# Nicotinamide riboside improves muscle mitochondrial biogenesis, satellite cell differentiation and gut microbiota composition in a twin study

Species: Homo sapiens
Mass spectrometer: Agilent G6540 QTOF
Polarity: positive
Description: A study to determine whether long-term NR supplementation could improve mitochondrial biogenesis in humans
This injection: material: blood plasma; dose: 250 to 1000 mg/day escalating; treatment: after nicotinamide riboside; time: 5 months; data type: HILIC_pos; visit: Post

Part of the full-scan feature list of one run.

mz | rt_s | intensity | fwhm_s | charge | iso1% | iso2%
344.210 | 118 | 6.7e2 | 4 | - | - | -
272.233 | 118 | 5.0e2 | 7 | - | - | -
410.349 | 118 | 4.0e2 | 20 | - | - | -
350.326 | 119 | 2.2e3 | 109 | - | - | -
564.247 | 119 | 1.0e3 | 4 | 1 | 45 | -
1051.577 | 119 | 7.5e2 | 4 | 1 | 71 | -
206.117 | 119 | 7.5e2 | 5 | - | - | -
142.096 | 119 | 6.7e2 | 9 | - | - | -
290.283 | 119 | 5.0e2 | 16 | - | - | -
256.118 | 119 | 9.9e2 | 5 | - | - | -
309.297 | 119 | 6.5e2 | 32 | - | - | -
232.153 | 119 | 5.4e2 | 3 | - | - | -
710.206 | 119 | 4.9e2 | 23 | - | - | -
340.350 | 119 | 4.4e2 | 6 | - | - | -
338.145 | 119 | 4.2e2 | 6 | - | - | -
304.216 | 119 | 3.9e2 | 6 | - | - | -
239.148 | 120 | 7.5e2 | 16 | - | - | -
446.261 | 120 | 6.3e2 | 3 | - | - | -
322.286 | 120 | 5.7e2 | 4 | - | - | -
1049.559 | 120 | 5.4e2 | 2 | - | - | -
528.435 | 120 | 5.0e2 | 7 | - | - | -
408.329 | 120 | 4.6e2 | 6 | - | - | -
398.373 | 120 | 4.4e2 | 21 | - | - | -
131.162 | 120 | 4.4e2 | 15 | - | - | -
1003.578 | 120 | 1.5e3 | 3 | 1 | 57 | -
1027.575 | 120 | 1.3e3 | 3 | 1 | 51 | -
199.128 | 120 | 6.5e2 | 5 | - | - | -
548.332 | 120 | 5.1e2 | 3 | - | - | -
172.096 | 120 | 4.8e2 | 12 | - | - | -
234.098 | 120 | 4.2e2 | 9 | - | - | -
287.171 | 121 | 1.5e3 | 4 | - | - | -
540.250 | 121 | 1.2e3 | 4 | 1 | 35 | -
402.235 | 121 | 8.3e2 | 4 | - | - | -
546.260 | 121 | 7.8e2 | 4 | - | - | -
1025.558 | 121 | 6.6e2 | 3 | - | - | -
428.383 | 121 | 6.1e2 | 7 | - | - | -
354.342 | 121 | 5.7e2 | 13 | - | - | -
591.182 | 121 | 5.0e2 | 3 | - | - | -
665.460 | 121 | 4.2e2 | 9 | - | - | -
1005.591 | 122 | 8.9e2 | 4 | 1 | 47 | -
193.143 | 122 | 6.5e2 | 13 | - | - | -
174.124 | 122 | 6.4e2 | 5 | - | - | -
378.324 | 122 | 5.7e2 | 5 | - | - | -
601.220 | 122 | 5.3e2 | 2 | - | - | -
79.990 | 122 | 4.8e2 | 6 | - | - | -
454.368 | 122 | 4.4e2 | 7 | - | - | -
425.368 | 122 | 8.7e2 | 18 | 1 | 35 | -
358.094 | 122 | 7.0e2 | 12 | - | - | -
199.132 | 122 | 5.4e2 | 4 | - | - | -
213.196 | 122 | 4.7e2 | 8 | - | - | -
290.197 | 122 | 4.5e2 | 6 | - | - | -
356.191 | 122 | 4.2e2 | 10 | - | - | -
534.316 | 123 | 2.3e3 | 7 | 1 | 31 | -
226.181 | 123 | 6.8e2 | 7 | - | - | -
180.102 | 123 | 6.2e2 | 8 | - | - | -
150.128 | 123 | 5.8e2 | 12 | - | - | -
645.496 | 123 | 3.8e2 | 12 | - | - | -
312.154 | 123 | 6.0e2 | 12 | - | - | -
242.219 | 123 | 4.1e2 | 5 | - | - | -
151.096 | 124 | 2.2e3 | 99 | - | - | -
136.050 | 124 | 7.6e2 | 3 | - | - | -
520.278 | 124 | 5.9e2 | 3 | - | - | -
536.333 | 124 | 4.7e2 | 7 | - | - | -
256.175 | 124 | 4.3e2 | 4 | - | - | -
963.641 | 124 | 4.1e2 | 3 | - | - | -
111.091 | 124 | 3.9e2 | 17 | - | - | -
304.211 | 124 | 3.8e2 | 7 | - | - | -
983.608 | 125 | 7.7e2 | 5 | 1 | 55 | 60
301.140 | 125 | 7.4e2 | 4 | - | - | -
981.590 | 125 | 6.0e2 | 4 | - | - | -
358.206 | 125 | 5.6e2 | 6 | - | - | -
352.169 | 125 | 5.1e2 | 2 | - | - | -
115.069 | 125 | 3.9e2 | 3 | - | - | -
89.059 | 125 | 3.8e2 | 10 | - | - | -
310.165 | 125 | 2.3e3 | 7 | - | - | -
159.149 | 125 | 1.0e3 | 5 | - | - | -
376.161 | 125 | 6.6e2 | 3 | - | - | -
518.265 | 125 | 6.4e2 | 4 | - | - | -
311.163 | 125 | 6.1e2 | 5 | - | - | -
959.609 | 125 | 5.5e2 | 5 | 1 | 65 | -
147.076 | 125 | 5.1e2 | 6 | - | - | -
396.356 | 125 | 5.0e2 | 8 | - | - | -
129.065 | 125 | 4.4e2 | 6 | - | - | -
59.060 | 125 | 4.1e2 | 9 | - | - | -
542.319 | 125 | 4.0e2 | 4 | - | - | -
248.092 | 126 | 1.7e3 | 5 | - | - | -
112.051 | 126 | 1.1e3 | 4 | - | - | -
378.177 | 126 | 9.0e2 | 6 | - | - | -
409.374 | 126 | 6.8e2 | 6 | - | - | -
391.341 | 126 | 6.7e2 | 6 | - | - | -
440.378 | 126 | 4.2e2 | 6 | - | - | -
126.067 | 127 | 1.4e3 | 4 | - | - | -
157.133 | 127 | 5.4e2 | 7 | - | - | -
247.109 | 127 | 5.4e2 | 3 | - | - | -
675.675 | 127 | 4.4e2 | 18 | - | - | -
656.310 | 128 | 8.3e2 | 2 | - | - | -
224.130 | 128 | 5.3e2 | 9 | - | - | -
408.330 | 128 | 4.6e2 | 12 | - | - | -
344.222 | 128 | 4.1e2 | 4 | - | - | -
289.293 | 128 | 3.9e2 | 16 | - | - | -
522.257 | 128 | 1.3e3 | 7 | 1 | 39 | -
314.178 | 128 | 6.3e2 | 6 | - | - | -
298.115 | 129 | 2.3e3 | 6 | 1 | 24 | -
516.247 | 129 | 1.5e3 | 5 | 1 | 29 | -
283.175 | 129 | 7.2e2 | 6 | - | - | -
234.222 | 129 | 6.6e2 | 9 | - | - | -
274.165 | 129 | 5.5e2 | 3 | - | - | -
156.113 | 129 | 4.7e2 | 14 | - | - | -
386.126 | 129 | 4.3e2 | 7 | - | - | -
147.982 | 129 | 4.0e2 | 4 | - | - | -
234.097 | 129 | 3.8e2 | 4 | - | - | -
977.559 | 130 | 2.3e3 | 3 | 1 | 50 | 24
336.316 | 130 | 1.1e3 | 24 | - | - | -
166.073 | 130 | 7.4e2 | 2 | - | - | -
567.183 | 130 | 6.2e2 | 5 | 1 | 48 | -
372.271 | 130 | 5.0e2 | 10 | - | - | -
312.158 | 130 | 4.8e2 | 8 | - | - | -
197.127 | 130 | 4.5e2 | 5 | - | - | -
239.150 | 130 | 9.1e2 | 15 | - | - | -
999.540 | 130 | 7.1e2 | 4 | - | - | -
337.272 | 130 | 6.7e2 | 3 | - | - | -
498.319 | 130 | 5.7e2 | 6 | - | - | -
272.232 | 130 | 5.3e2 | 9 | - | - | -
460.281 | 130 | 4.3e2 | 2 | - | - | -
697.339 | 131 | 1.5e3 | 4 | 1 | 55 | -
290.285 | 131 | 5.4e2 | 4 | - | - | -
256.172 | 131 | 5.1e2 | 7 | - | - | -
577.209 | 131 | 4.5e2 | 4 | - | - | -
181.169 | 131 | 3.8e2 | 20 | - | - | -
931.579 | 131 | 1.5e3 | 4 | 1 | 42 | -
359.125 | 131 | 9.6e2 | 6 | - | - | -
357.687 | 131 | 8.3e2 | 4 | - | - | -
953.560 | 131 | 7.9e2 | 4 | - | - | -
229.198 | 131 | 5.7e2 | 15 | - | - | -
127.087 | 131 | 4.0e2 | 9 | - | - | -
144.102 | 132 | 1.9e3 | 4 | - | - | -
492.248 | 132 | 8.2e2 | 4 | - | - | -
129.138 | 132 | 7.1e2 | 4 | - | - | -
702.538 | 132 | 5.7e2 | 69 | - | - | -
365.345 | 132 | 5.2e2 | 26 | - | - | -
154.097 | 132 | 4.2e2 | 3 | - | - | -
145.076 | 132 | 4.1e2 | 14 | - | - | -
245.187 | 133 | 2.1e3 | 4 | 1 | 24 | -
498.257 | 133 | 1.4e3 | 4 | - | - | -
230.138 | 133 | 1.2e3 | 4 | - | - | -
318.183 | 133 | 7.8e2 | 4 | - | - | -
385.351 | 133 | 5.2e2 | 26 | - | - | -
313.273 | 133 | 4.7e2 | 4 | - | - | -
227.176 | 133 | 9.1e2 | 6 | - | - | -
289.293 | 133 | 5.0e2 | 10 | - | - | -
319.284 | 134 | 4.9e2 | 47 | - | - | -
226.180 | 134 | 9.6e2 | 13 | - | - | -
429.340 | 134 | 4.5e2 | 15 | - | - | -
344.228 | 134 | 4.3e2 | 7 | - | - | -
271.093 | 135 | 1.5e3 | 4 | - | - | -
159.065 | 135 | 8.0e2 | 4 | - | - | -
334.140 | 135 | 4.8e2 | 12 | - | - | -
251.185 | 135 | 4.8e2 | 15 | - | - | -
155.081 | 135 | 4.7e2 | 2 | - | - | -
206.191 | 135 | 4.5e2 | 9 | - | - | -
759.577 | 136 | 4.8e2 | 3 | - | - | -
452.278 | 136 | 1.4e3 | 4 | 1 | 33 | -
351.331 | 136 | 8.2e2 | 10 | - | - | -
322.287 | 136 | 6.2e2 | 9 | - | - | -
474.258 | 136 | 5.9e2 | 5 | - | - | -
158.963 | 136 | 4.0e2 | 16 | - | - | -
296.150 | 137 | 1.6e3 | 5 | - | - | -
90.091 | 137 | 1.4e3 | 4 | - | - | -
299.139 | 137 | 8.0e2 | 3 | - | - | -
541.450 | 137 | 6.6e2 | 35 | - | - | -
251.154 | 137 | 3.9e2 | 7 | - | - | -
223.217 | 137 | 3.9e2 | 20 | - | - | -
193.142 | 138 | 5.4e2 | 24 | - | - | -
518.321 | 138 | 4.8e2 | 7 | - | - | -
522.359 | 138 | 4.3e2 | 5 | - | - | -
213.138 | 139 | 5.6e2 | 7 | - | - | -
585.471 | 139 | 5.1e2 | 8 | - | - | -
119.089 | 139 | 4.7e2 | 7 | - | - | -
428.337 | 140 | 9.0e2 | 59 | - | - | -
114.054 | 140 | 6.8e2 | 6 | - | - | -
222.113 | 140 | 4.8e2 | 7 | - | - | -
213.195 | 140 | 4.3e2 | 16 | - | - | -
354.336 | 141 | 3.8e2 | 4 | - | - | -
407.337 | 141 | 3.8e2 | 10 | - | - | -
283.175 | 141 | 6.3e2 | 13 | - | - | -
257.220 | 141 | 5.3e2 | 10 | - | - | -
312.156 | 141 | 5.1e2 | 5 | - | - | -
287.099 | 141 | 4.8e2 | 7 | - | - | -
483.408 | 142 | 1.5e3 | 55 | - | - | -
469.396 | 142 | 7.5e2 | 8 | - | - | -
440.381 | 142 | 5.2e2 | 9 | - | - | -
746.563 | 142 | 4.6e2 | 11 | - | - | -
325.202 | 142 | 4.2e2 | 16 | - | - | -
187.107 | 142 | 4.0e2 | 4 | - | - | -
227.173 | 142 | 1.2e3 | 8 | - | - | -
195.146 | 142 | 7.1e2 | 8 | - | - | -
316.323 | 142 | 5.2e2 | 4 | - | - | -
408.177 | 142 | 4.2e2 | 6 | - | - | -
557.447 | 143 | 6.8e2 | 10 | - | - | -
708.497 | 143 | 4.9e2 | 47 | - | - | -
